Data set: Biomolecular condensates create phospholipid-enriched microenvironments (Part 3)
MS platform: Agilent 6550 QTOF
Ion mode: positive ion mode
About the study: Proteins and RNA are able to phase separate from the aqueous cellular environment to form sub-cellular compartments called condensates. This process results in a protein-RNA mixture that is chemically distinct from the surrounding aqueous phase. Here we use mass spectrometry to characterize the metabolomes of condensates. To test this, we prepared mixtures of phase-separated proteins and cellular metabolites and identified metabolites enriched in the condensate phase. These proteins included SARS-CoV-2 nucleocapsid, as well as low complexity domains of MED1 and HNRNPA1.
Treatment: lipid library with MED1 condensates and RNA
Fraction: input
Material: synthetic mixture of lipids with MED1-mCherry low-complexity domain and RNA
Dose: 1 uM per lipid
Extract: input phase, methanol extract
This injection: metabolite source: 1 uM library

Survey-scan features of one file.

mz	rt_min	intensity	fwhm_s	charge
198.155	0.51	1.4e3	7	-
250.181	0.51	1.3e3	8	-
387.328	0.51	1.2e3	15	-
290.195	0.51	1.2e3	9	-
456.437	0.51	1.1e3	14	-
566.551	0.52	1.4e3	22	-
453.400	0.56	2.1e3	15	-
427.358	0.56	1.9e3	14	-
229.097	0.60	4.2e4	9	-
171.138	0.60	3.5e4	44	-
433.103	0.60	2.6e4	4	-
299.258	0.60	2.5e4	4	-
236.165	0.64	3.5e4	21	-
209.189	0.64	3.4e4	44	-
253.264	0.64	3.2e4	15	-
308.188	0.64	2.5e4	11	-
872.186	0.64	2.5e4	5	-
322.295	0.64	2.4e4	12	-
323.186	0.65	2.4e4	7	-
280.191	0.67	2.7e4	19	-
641.108	0.69	2.8e4	16	-
285.207	0.69	2.3e4	13	-
312.204	0.74	2.3e4	9	-
338.233	0.75	2.4e4	15	-
203.106	0.77	2.9e4	21	-
368.255	0.85	3.2e4	20	-
224.165	0.85	3.0e4	23	-
199.169	0.85	2.9e4	44	-
196.170	0.85	2.8e4	22	-
354.286	0.85	2.8e4	20	-
243.159	0.85	2.4e4	5	-
213.185	0.89	4.2e4	43	-
491.292	0.94	2.2e4	6	-
312.189	0.97	3.1e4	7	-
372.239	0.97	2.4e4	21	-
934.640	0.98	3.3e4	16	-
350.327	0.98	2.0e4	8	-
380.337	1.00	3.7e4	11	-
422.384	1.00	3.4e4	10	-
460.294	1.00	3.1e4	10	-
474.309	1.00	2.9e4	10	-
336.318	1.00	2.7e4	7	-
378.358	1.00	2.2e4	4	-
364.343	1.00	2.1e4	5	-
502.341	1.02	3.7e4	11	-
394.353	1.02	3.3e4	12	-
408.369	1.03	3.4e4	12	-
267.196	1.08	2.4e4	25	-
154.086	1.10	3.6e4	42	-
311.257	1.10	3.5e4	43	-
207.065	1.10	3.3e4	25	-
323.185	1.10	2.5e4	26	-
236.128	1.10	2.4e4	23	-
706.453	1.10	2.2e4	17	-
308.187	1.10	1.9e4	5	-
349.346	1.10	1.7e4	5	-
328.286	1.10	1.6e4	5	-
219.138	1.12	4.0e4	41	-
276.195	1.12	3.3e4	24	-
313.273	1.12	3.1e4	43	-
317.056	1.12	2.6e4	19	-
249.185	1.12	2.5e4	24	-
416.215	1.12	2.3e4	23	-
355.285	1.12	2.2e4	15	-
163.075	1.12	2.0e4	5	-
342.302	1.12	1.5e4	4	-
518.338	1.13	3.3e4	12	-
339.289	1.13	1.9e4	15	-
432.238	1.15	3.8e4	39	-
431.235	1.15	3.3e4	7	-
299.222	1.18	2.8e4	26	-
271.227	1.18	2.3e4	17	-
341.269	1.18	2.3e4	16	-
372.315	1.18	1.8e4	13	-
344.282	1.18	1.7e4	13	-
129.066	1.20	4.0e4	9	-
368.255	1.20	3.9e4	13	-
254.175	1.20	3.8e4	41	-
283.226	1.20	3.8e4	43	-
213.149	1.20	3.3e4	43	-
901.237	1.20	3.1e4	6	-
313.237	1.20	3.1e4	27	-
257.176	1.20	3.0e4	43	-
322.133	1.20	2.8e4	5	-
149.060	1.20	2.6e4	25	-
243.159	1.20	2.4e4	16	-
280.191	1.20	2.3e4	13	-
327.254	1.20	2.3e4	25	-
246.171	1.20	2.2e4	15	-
229.144	1.20	2.1e4	15	-
330.265	1.20	2.1e4	15	-
341.305	1.20	2.1e4	16	-
167.107	1.20	2.0e4	14	-
257.211	1.20	1.9e4	14	-
161.096	1.20	1.9e4	13	-
230.175	1.20	1.9e4	15	-
322.295	1.20	1.9e4	12	-
297.242	1.22	4.1e4	43	-
241.181	1.22	4.1e4	43	-
255.232	1.22	3.9e4	43	-
227.164	1.22	3.8e4	43	-
370.259	1.22	3.2e4	43	-
371.316	1.22	3.2e4	28	-
271.191	1.22	3.2e4	43	-
285.207	1.22	3.2e4	26	-
239.162	1.22	3.0e4	5	-
195.138	1.22	2.9e4	43	-
342.228	1.22	2.9e4	43	-
285.242	1.22	2.8e4	43	-
299.258	1.22	2.7e4	29	-
236.165	1.22	2.5e4	18	-
224.165	1.22	2.4e4	15	-
196.170	1.22	2.4e4	15	-
327.289	1.22	2.4e4	26	-
311.294	1.22	2.3e4	16	-
223.169	1.22	2.3e4	14	-
199.134	1.22	2.2e4	12	-
181.122	1.22	2.2e4	14	-
252.240	1.22	2.2e4	15	-
222.121	1.22	2.1e4	15	-
314.271	1.22	2.1e4	16	-
251.200	1.22	2.0e4	13	-
355.320	1.22	2.0e4	13	-
300.255	1.22	2.0e4	15	-
211.133	1.22	1.9e4	14	-
278.181	1.22	1.9e4	12	-
286.239	1.22	1.9e4	12	-
305.271	1.22	1.8e4	12	-
297.279	1.23	3.6e4	43	-
283.263	1.23	3.5e4	44	-
381.986	1.23	2.9e4	7	-
325.273	1.23	2.9e4	26	-
354.286	1.23	2.3e4	15	-
203.106	1.23	2.2e4	16	-
308.280	1.23	2.1e4	12	-
853.378	1.28	2.2e4	6	-
1336.575	1.30	1.3e4	5	2
31.497	1.32	3.5e4	6	-
31.616	1.32	2.6e4	6	-
31.437	1.32	2.3e4	6	-
30.611	1.32	1.8e4	5	-
30.553	1.32	1.7e4	5	-
31.676	1.32	1.6e4	4	-
30.670	1.32	1.5e4	5	-
101.657	1.32	1.2e4	4	-
30.494	1.32	1.1e4	5	-
902.897	1.33	3.8e4	6	1
31.556	1.33	3.3e4	6	-
721.507	1.33	2.7e4	7	1
623.386	1.33	1.2e4	5	-
101.852	1.33	1.2e4	4	-
695.444	1.33	9.4e3	4	-
468.391	1.33	6.3e3	4	-
637.306	1.35	4.1e4	5	1
692.473	1.35	1.5e4	4	-
647.459	1.35	1.3e4	6	-
648.458	1.35	1.1e4	5	-
547.459	1.35	1.1e4	4	-
907.351	1.35	7.8e3	4	-
438.380	1.35	7.0e3	4	-
473.318	1.36	2.7e4	4	-
710.207	1.36	1.7e4	4	-
235.170	1.36	7.2e3	5	-
149.096	1.40	3.3e4	4	-
767.507	1.42	4.1e4	6	-
407.302	1.42	2.5e4	14	-
668.350	1.47	3.9e4	7	-
254.211	1.47	3.5e4	18	-
163.148	1.47	2.6e4	10	-
242.176	1.47	2.5e4	16	-
181.158	1.47	2.2e4	11	-
408.308	1.48	2.3e4	14	-
432.239	1.50	2.9e4	12	-
319.298	1.53	2.9e4	7	-
263.234	1.53	2.7e4	56	-
333.299	1.53	2.2e4	8	-
405.357	1.55	3.8e4	5	-
354.228	1.55	3.5e4	7	-
249.184	1.55	2.8e4	4	-
267.208	1.55	2.5e4	4	-
664.457	1.55	2.1e4	11	-
927.427	1.55	1.9e4	9	-
225.194	1.55	1.8e4	4	-
408.368	1.56	3.7e4	5	-
508.457	1.56	3.1e4	4	-
296.258	1.56	2.4e4	7	-
317.210	1.56	2.2e4	49	-
274.166	1.56	1.7e4	9	-
412.388	1.56	1.6e4	9	-
329.199	1.56	1.6e4	4	-
191.179	1.56	1.3e4	6	-
256.261	1.56	1.2e4	5	-
223.205	1.58	2.8e4	58	-
480.425	1.58	2.4e4	4	-
280.261	1.58	2.0e4	4	-
348.289	1.58	1.9e4	11	-
595.422	1.58	1.7e4	9	-
278.249	1.58	1.6e4	6	-
268.226	1.58	1.5e4	9	-
122.096	1.60	2.1e4	9	-
